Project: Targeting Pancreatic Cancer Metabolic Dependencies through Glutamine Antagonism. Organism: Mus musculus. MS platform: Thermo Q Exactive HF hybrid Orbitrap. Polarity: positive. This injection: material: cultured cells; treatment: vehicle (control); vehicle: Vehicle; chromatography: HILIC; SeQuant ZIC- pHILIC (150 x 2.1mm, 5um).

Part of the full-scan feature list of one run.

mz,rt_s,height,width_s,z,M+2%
733.5550,793,3.3e4,17,-,-
800.6495,793,3.0e4,14,-,-
948.4632,794,1.4e5,45,-,-
121.9821,794,8.8e4,16,-,-
171.1379,794,3.6e4,163,-,-
244.0927,794,3.6e4,16,-,-
121.9595,795,6.1e4,27,-,-
232.1404,796,1.1e5,14,-,-
290.1449,796,5.4e4,8,-,-
494.1051,796,3.6e4,13,-,-
748.6190,798,6.0e4,28,-,-
487.9296,798,3.7e4,28,-,-
360.9950,798,3.4e4,18,-,-
212.1499,799,1.2e5,23,-,-
81.0342,799,5.2e4,13,-,-
78.0684,799,5.1e4,16,-,-
78.0800,799,4.8e4,39,-,-
190.1075,799,3.1e4,81,-,-
758.7706,802,3.5e4,36,-,-
121.9803,803,5.7e4,8,-,-
78.0796,803,5.1e4,18,-,-
948.7133,804,9.0e4,45,-,-
329.0758,804,4.3e4,17,-,-
207.0055,804,3.2e4,7,-,-
949.2159,806,3.3e4,33,-,-
212.0403,807,1.3e5,7,-,-
184.0290,807,4.2e4,13,-,-
276.1545,807,4.2e4,32,-,-
121.9595,809,5.1e4,11,-,-
121.9824,810,6.7e4,11,-,-
142.0862,810,4.2e4,155,-,-
758.9711,810,4.1e4,13,-,-
139.1229,810,3.6e4,22,-,-
256.9273,811,1.9e5,21,-,-
225.0154,811,6.2e4,13,-,-
219.1334,811,3.6e4,13,-,-
396.8593,811,3.6e4,17,-,-
244.0786,811,3.0e4,16,-,-
217.1066,812,3.6e4,77,-,-
416.8592,812,3.0e4,17,-,-
219.0051,814,1.0e5,13,-,-
278.9092,814,1.0e5,27,-,-
268.1027,814,9.2e4,31,-,-
198.0970,814,8.9e4,12,-,-
171.0053,814,8.1e4,13,-,-
947.9618,814,5.9e4,43,1,-
313.0288,814,5.9e4,15,-,-
273.0365,814,5.3e4,20,-,-
122.0032,814,5.1e4,14,-,-
237.0151,814,3.6e4,14,-,-
78.0673,814,3.4e4,13,-,-
948.2123,815,1.2e5,48,-,-
336.8931,815,9.4e4,21,-,-
380.8567,815,6.0e4,46,-,-
316.8938,815,5.3e4,39,-,-
78.0564,815,4.9e4,18,-,-
358.8749,815,4.9e4,18,-,-
78.0677,815,4.6e4,20,-,-
78.0795,815,4.6e4,16,-,-
211.9840,815,4.1e4,28,-,-
192.9872,815,3.9e4,14,-,-
212.1506,816,1.2e5,38,-,-
158.1539,816,4.5e4,75,-,-
304.1605,819,5.6e4,15,-,-
122.0029,820,4.1e4,17,-,-
78.0812,820,3.0e4,10,-,-
212.0386,821,1.3e5,8,-,-
205.0818,821,1.1e5,14,-,-
228.1957,823,7.8e4,141,-,-
223.0744,823,3.0e4,15,-,-
78.0563,824,4.5e4,17,-,-
113.1075,825,4.7e4,121,-,-
422.0346,826,1.9e5,16,-,-
584.0869,826,1.9e5,15,1,-
78.0569,826,4.7e4,13,-,-
211.3657,826,4.5e4,56,-,-
212.8280,826,4.3e4,49,-,-
277.1025,826,3.2e4,10,-,-
97.0288,828,1.1e5,16,-,-
121.9809,828,6.2e4,9,-,-
121.9593,828,4.5e4,13,-,-
78.0797,828,4.3e4,8,-,-
194.1176,828,4.2e4,154,-,-
78.0681,828,4.1e4,11,-,-
215.1018,828,3.2e4,70,-,-
589.0426,829,1.2e5,16,1,-
426.9900,829,7.3e4,18,-,-
777.8820,829,3.6e4,29,-,-
329.0757,830,4.5e4,16,-,-
138.0548,830,3.4e4,69,-,-
127.0503,830,3.0e4,167,-,-
147.9836,831,7.7e4,117,-,-
121.9821,831,5.8e4,11,-,-
254.9384,831,4.1e4,86,-,-
122.0056,831,4.1e4,4,-,-
611.0242,831,3.8e4,18,-,-
748.6178,834,4.5e4,31,-,-
193.1337,834,4.0e4,95,-,-
487.9378,834,3.1e4,22,-,-
78.0798,835,4.2e4,8,-,-
348.0692,835,4.0e4,18,-,-
78.0579,836,3.6e4,13,-,-
122.0038,838,3.5e4,8,-,-
191.0661,839,9.8e4,13,-,-
364.0639,842,1.0e5,15,-,-
152.0566,842,7.6e4,22,-,-
121.9818,842,5.8e4,10,-,-
122.0048,842,4.2e4,15,-,-
212.0401,843,1.0e5,20,-,-
212.1520,843,8.3e4,9,-,-
176.0376,846,9.2e4,14,-,-
78.0569,846,4.2e4,10,-,-
180.0447,847,1.4e5,13,-,-
121.9601,847,4.3e4,13,-,-
78.0687,847,3.9e4,9,-,-
261.0365,848,1.8e5,16,-,-
237.9108,848,6.1e4,116,-,-
278.0630,848,6.0e4,16,-,-
284.0215,848,4.7e4,13,-,-
121.9825,848,4.6e4,6,-,-
122.0048,848,4.3e4,7,-,-
360.9947,849,4.7e4,17,-,-
521.0650,849,4.2e4,10,-,-
78.0793,849,4.2e4,8,-,-
440.9612,851,3.0e4,16,-,-
207.0053,852,2.1e5,13,1,-
243.0261,852,2.0e5,14,-,-
109.0286,852,7.7e4,14,-,-
121.9785,852,6.0e4,7,-,-
140.0107,852,6.0e4,17,-,-
298.9921,852,4.5e4,16,-,-
494.1050,852,3.9e4,16,-,-
305.0002,853,6.6e4,18,-,-
744.0802,853,4.3e4,12,-,-
78.0536,853,3.8e4,8,-,-
212.2077,853,3.2e4,18,-,-
402.9764,853,3.1e4,17,-,-
427.0938,855,2.1e5,13,1,9
431.1007,855,1.3e5,13,1,11
372.5439,855,3.0e4,17,-,-
121.9788,856,6.0e4,7,-,-
449.0754,856,3.8e4,12,-,-
145.9854,859,2.1e5,123,-,-
748.6162,864,3.2e4,25,-,-
300.8909,865,8.0e4,30,-,-
276.9199,866,3.0e4,34,-,-
262.9061,868,6.5e4,30,-,-
121.9663,869,6.4e4,62,-,-
128.9535,869,3.1e4,25,-,-
220.9252,870,9.6e4,31,-,-
198.9434,870,8.0e4,34,-,-
164.9300,870,7.6e4,31,-,-
78.0663,870,4.0e4,17,-,-
152.0569,873,3.8e4,12,-,-
104.0713,874,2.3e5,7,-,-
78.0779,874,4.3e4,26,-,-
354.0350,874,3.6e4,33,-,-
104.1263,877,8.9e4,7,-,-
340.0796,877,6.4e4,13,-,-
404.0240,877,5.1e4,21,-,-
261.0362,878,5.8e4,15,-,-
204.0869,878,3.6e4,13,-,-
330.0719,880,6.5e4,65,-,-
78.0543,880,5.6e4,6,-,-
208.9820,880,3.4e4,21,-,-
187.0001,880,3.3e4,22,-,-
104.0880,881,1.9e5,8,-,-
104.1263,882,1.9e5,10,-,-
122.0002,883,6.8e4,9,-,-
104.1443,883,6.5e4,24,-,-
121.9552,883,6.4e4,8,-,-
78.0759,883,5.8e4,23,-,-
906.3932,883,5.5e4,5,-,-
78.0653,883,3.0e4,23,-,-
121.9773,885,9.6e4,5,-,-
212.0384,885,9.4e4,33,-,-
78.0546,885,8.3e4,8,-,-
313.0628,885,3.4e4,10,-,-
104.1453,886,1.1e5,8,-,-
104.0865,887,8.1e4,11,-,-
906.6673,887,6.1e4,12,-,-
104.3581,887,4.9e4,18,-,-
906.4853,887,4.8e4,24,-,-
617.9457,887,3.9e4,39,-,-
114.0664,887,3.6e4,74,-,-
121.9786,889,1.6e5,5,-,-
104.0687,889,1.6e5,8,-,-
78.0774,889,1.2e5,8,-,-
78.0660,889,1.0e5,5,-,-
78.0883,889,5.1e4,17,-,-
355.0728,889,3.8e4,13,-,-
121.9338,889,3.8e4,22,-,-
105.1129,890,1.9e5,21,-,-
121.9553,890,1.1e5,15,-,-
487.9202,890,8.7e4,19,-,-
105.9539,890,8.6e4,75,-,-
104.3381,890,7.9e4,15,-,-
104.3589,890,6.8e4,14,-,-
423.1811,890,6.2e4,26,-,-
78.0438,890,4.3e4,27,-,-
618.0700,890,4.2e4,11,-,-
121.9799,891,1.3e5,9,-,-
212.1515,891,1.2e5,22,-,-
78.0549,891,1.0e5,5,-,-
657.1210,891,6.6e4,18,-,-
231.0431,891,4.6e4,9,-,-
830.8635,891,3.9e4,15,-,-
212.2075,891,3.8e4,10,-,-
906.7574,891,3.7e4,22,-,-
445.1632,891,3.1e4,24,-,-
121.9504,891,3.1e4,14,-,-
308.0796,892,1.5e5,14,2,-
121.9566,892,1.3e5,14,-,-
519.1771,892,7.8e4,23,-,-
487.9123,892,5.9e4,6,-,-
78.0888,892,5.0e4,18,-,-
706.2241,892,3.1e4,18,-,-
103.8562,894,1.5e5,6,-,-
212.0378,894,1.3e5,6,-,-
122.0003,894,1.2e5,14,-,-
104.3593,894,1.2e5,17,-,-
78.0660,894,1.1e5,15,-,-
78.0545,894,1.0e5,10,-,-
103.8772,894,7.1e4,9,-,-
831.1111,894,6.8e4,8,-,-
104.3381,894,6.6e4,10,-,-
78.0760,894,5.8e4,10,-,-
484.1154,894,5.1e4,15,-,-
824.2448,894,5.0e4,11,-,-
78.0430,894,3.8e4,13,-,-
212.8278,894,3.6e4,43,-,-
101.0712,894,3.1e4,22,-,-
78.0773,895,1.2e5,11,-,-
831.1942,895,5.8e4,15,-,-
122.0229,895,3.9e4,17,-,-
78.0706,895,3.8e4,17,-,-
651.1127,895,3.4e4,13,-,-
618.1971,895,3.3e4,18,-,-
104.0691,896,1.6e5,9,-,-
78.0783,896,1.3e5,5,-,-
122.0022,896,1.2e5,11,-,-
78.0548,896,1.1e5,13,-,-
104.1251,896,7.3e4,13,-,-
103.8575,896,5.6e4,5,-,-
121.9885,896,3.6e4,26,-,-
88.0762,898,1.7e5,22,-,-
277.1022,898,1.7e5,14,1,-
103.8567,898,1.2e5,6,-,-
121.9788,898,1.2e5,18,-,-
122.0011,898,1.2e5,13,-,-
212.0398,898,1.0e5,17,-,-
78.0666,898,9.9e4,13,-,-
78.0558,898,6.5e4,8,-,-
762.5919,898,5.4e4,22,-,-
748.6165,898,5.0e4,27,-,-
78.0891,898,4.1e4,17,-,-
139.1229,898,3.9e4,32,-,-
78.0570,898,3.6e4,14,-,-
488.1894,898,3.0e4,10,-,-
78.0542,899,1.0e5,9,-,-
259.0918,899,8.8e4,13,-,-
75.1005,899,5.0e4,60,-,-
120.0657,899,4.5e4,137,-,-
906.3940,899,3.2e4,14,-,-
104.0693,900,1.4e5,8,-,-
103.8772,900,5.7e4,7,-,-
327.6808,900,5.3e4,21,-,-
704.5760,900,4.7e4,17,-,-
444.0298,900,4.2e4,14,-,-
831.0287,900,4.1e4,10,-,-
121.9892,900,3.0e4,8,-,-
104.1460,901,1.4e5,10,-,-
104.1190,901,6.8e4,17,-,-
508.0013,901,6.3e4,56,-,-
354.0347,901,3.8e4,14,-,-
78.0719,901,3.3e4,22,-,-
556.1352,901,3.2e4,10,-,-
122.0234,901,3.0e4,6,-,-
104.0886,904,2.3e5,6,-,-
121.9662,904,5.0e4,10,-,-
102.1283,904,4.5e4,17,-,-
206.1516,904,4.4e4,24,-,-
748.6187,904,4.0e4,25,-,-
236.0732,904,3.9e4,13,-,-
767.2574,904,3.4e4,13,-,-
285.0685,904,3.1e4,14,-,-
263.0866,905,2.2e5,13,1,-
121.9574,905,7.8e4,6,-,-
103.8773,905,3.3e4,12,-,-
574.1593,905,3.1e4,38,-,-
596.1416,905,3.0e4,27,-,-
205.1546,907,1.8e5,18,-,-
249.0711,907,1.8e5,12,-,-
245.0763,907,1.3e5,13,-,-
121.9802,907,1.0e5,6,-,-
271.0529,907,8.1e4,10,-,-
78.0784,907,7.5e4,21,-,-
78.0552,907,7.1e4,16,-,-
122.0033,907,6.7e4,6,-,-
78.0671,907,6.6e4,6,-,-
164.9300,907,6.3e4,18,-,-
487.9246,907,4.9e4,30,-,-
131.1180,907,4.2e4,21,-,-
128.9537,907,4.1e4,9,-,-
190.9715,907,3.2e4,13,-,-
78.0695,909,3.3e4,32,-,-
104.0884,910,1.7e5,5,-,-
104.1269,910,1.4e5,8,-,-
78.0564,910,5.5e4,16,-,-
212.9531,910,3.2e4,14,-,-
168.9896,910,3.2e4,16,-,-
212.8274,912,3.5e4,30,-,-
104.0714,913,1.0e5,8,-,-
265.1112,914,7.0e4,39,-,-
121.9568,914,4.8e4,13,-,-
354.0254,916,4.8e4,11,-,-
318.8922,916,3.6e4,6,-,-
906.6666,920,3.2e4,20,-,-
290.0715,922,6.5e4,18,-,-
78.0784,922,4.3e4,25,-,-
122.0026,922,4.2e4,6,-,-
78.0674,922,4.0e4,8,-,-
831.1116,922,3.7e4,16,-,-
138.0549,922,3.3e4,49,-,-
133.0278,924,6.7e4,13,-,-
220.9153,924,5.0e4,18,-,-
256.9276,924,4.8e4,16,-,-
252.9764,924,4.7e4,15,-,-
78.0558,924,4.2e4,9,-,-
193.1336,924,3.7e4,105,-,-
212.0379,925,8.7e4,10,-,-
248.0212,925,6.0e4,10,-,-
121.9798,925,5.9e4,9,-,-
78.0786,925,4.3e4,9,-,-
122.0020,925,4.3e4,8,-,-
236.9278,925,4.1e4,15,-,-
256.9270,925,3.6e4,18,-,-
139.1229,925,3.2e4,74,-,-
136.0617,926,1.1e5,130,-,-
137.9831,926,8.5e4,18,-,-
168.0688,928,9.9e4,40,-,-
254.9383,929,4.8e4,31,-,-
122.0032,929,4.5e4,14,-,-
382.8354,929,4.4e4,21,-,-
121.9599,929,4.3e4,10,-,-
78.0680,929,4.1e4,6,-,-
236.9284,929,3.6e4,5,-,-
95.0859,929,3.3e4,80,-,-
183.9650,930,3.8e4,18,-,-
262.8872,931,1.9e5,25,-,-
121.9824,931,5.0e4,8,-,-
212.2063,931,3.2e4,31,-,-
212.0382,933,1.0e5,13,-,-
213.1223,933,3.1e4,166,-,-
212.8282,933,3.1e4,10,-,-
198.9435,934,1.1e5,22,-,-
121.9809,934,5.7e4,12,-,-
278.8613,934,3.6e4,25,-,-
122.0034,934,3.6e4,10,-,-
78.0677,934,3.5e4,6,-,-
473.9742,934,3.0e4,9,-,-
226.1797,935,1.0e5,347,-,-
228.1956,935,7.2e4,143,-,-
354.0253,935,5.7e4,16,-,-
444.0299,935,4.2e4,22,-,-
164.9205,937,1.8e5,17,-,-
121.9784,938,5.0e4,13,-,-
121.9565,938,4.0e4,8,-,-
212.0403,939,7.6e4,6,-,-
121.9568,942,3.4e4,7,-,-
165.0880,944,1.3e5,102,-,-
122.0027,946,3.2e4,26,-,-
121.9810,947,4.3e4,12,-,-
78.0564,948,3.4e4,38,-,-
988.5807,953,3.2e4,10,-,-
906.7560,953,3.0e4,12,-,-
212.1511,954,8.2e4,44,-,-
156.0768,954,6.4e4,113,-,-
78.0779,954,3.2e4,11,-,-
121.9788,956,4.0e4,6,-,-
78.0788,958,3.0e4,22,-,-
121.9799,960,4.5e4,14,-,-
262.9063,961,6.0e4,69,-,-
988.6506,962,3.3e4,18,-,-
831.0255,963,3.6e4,21,-,-
78.0676,965,3.5e4,14,-,-
988.7065,967,4.9e4,9,-,-
78.0792,967,3.3e4,16,-,-
988.5247,967,3.3e4,23,-,-
78.0562,967,3.0e4,8,-,-
640.0429,969,4.9e4,18,-,-
236.9977,969,3.0e4,43,-,-
121.9577,970,3.2e4,7,-,-
145.9854,971,2.2e5,168,-,-
175.1441,973,1.0e5,27,-,-
424.1004,973,3.1e4,13,-,-
121.9807,974,4.6e4,26,-,-
830.9441,974,3.1e4,34,2,-
78.0793,977,3.2e4,13,-,-
306.0745,978,4.6e4,17,-,-
